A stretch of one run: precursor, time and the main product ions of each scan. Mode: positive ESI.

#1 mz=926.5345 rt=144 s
mz,intensity
184.073,9
848.544,6
854.546,38
868.532,8
906.546,100
926.541,72

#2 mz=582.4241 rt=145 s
mz,intensity
184.074,16
425.328,28
506.362,6
524.371,100
548.335,5
566.349,25
582.425,9

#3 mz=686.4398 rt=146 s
mz,intensity
184.074,23
507.369,1
608.393,3
626.404,3
648.422,13
686.439,100

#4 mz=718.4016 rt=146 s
mz,intensity
184.073,34
524.371,60
577.411,5
646.406,9
660.423,7
686.438,35
704.448,100

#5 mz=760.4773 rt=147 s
mz,intensity
184.074,36
506.362,5
524.371,65
559.407,4
577.406,5
646.405,9
660.422,6
686.441,14
700.422,8
702.445,9
704.451,45
718.441,95
760.475,100

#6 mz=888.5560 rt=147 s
mz,intensity
184.074,19
718.429,7
830.548,5
860.534,6
870.541,10
878.540,94
888.553,100

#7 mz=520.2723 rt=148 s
mz,intensity
184.073,5
264.063,17
291.279,6
310.296,10
341.303,11
443.252,8
454.388,100
461.265,49
477.228,7
479.203,10
504.308,82
504.360,4
520.276,21

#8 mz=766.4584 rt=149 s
mz,intensity
184.073,15
690.436,7
716.448,100
766.454,36

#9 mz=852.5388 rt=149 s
mz,intensity
184.073,12
669.472,2
793.463,3
826.524,4
834.526,9
844.535,40
852.537,100

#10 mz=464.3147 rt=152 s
mz,intensity
155.009,1
184.073,16
185.076,1
195.036,1
292.300,3
310.310,4
341.308,1
389.160,1
403.212,1
404.217,12
421.271,2
441.212,1
446.307,2
446.358,1
446.421,1
447.116,1
464.314,100

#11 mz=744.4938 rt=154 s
mz,intensity
184.073,24
525.356,5
649.348,7
650.409,6
686.439,100
708.421,29
726.456,6

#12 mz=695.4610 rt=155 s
mz,intensity
59.063,7
184.073,31
650.420,9
660.424,19
686.438,100
695.457,31

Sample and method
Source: Rattus norvegicus
Preparation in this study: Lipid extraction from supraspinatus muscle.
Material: supraspinatus muscle
Setting: left shoulder
Time: 0 days after surgery
Health: rotator cuff tear
Project: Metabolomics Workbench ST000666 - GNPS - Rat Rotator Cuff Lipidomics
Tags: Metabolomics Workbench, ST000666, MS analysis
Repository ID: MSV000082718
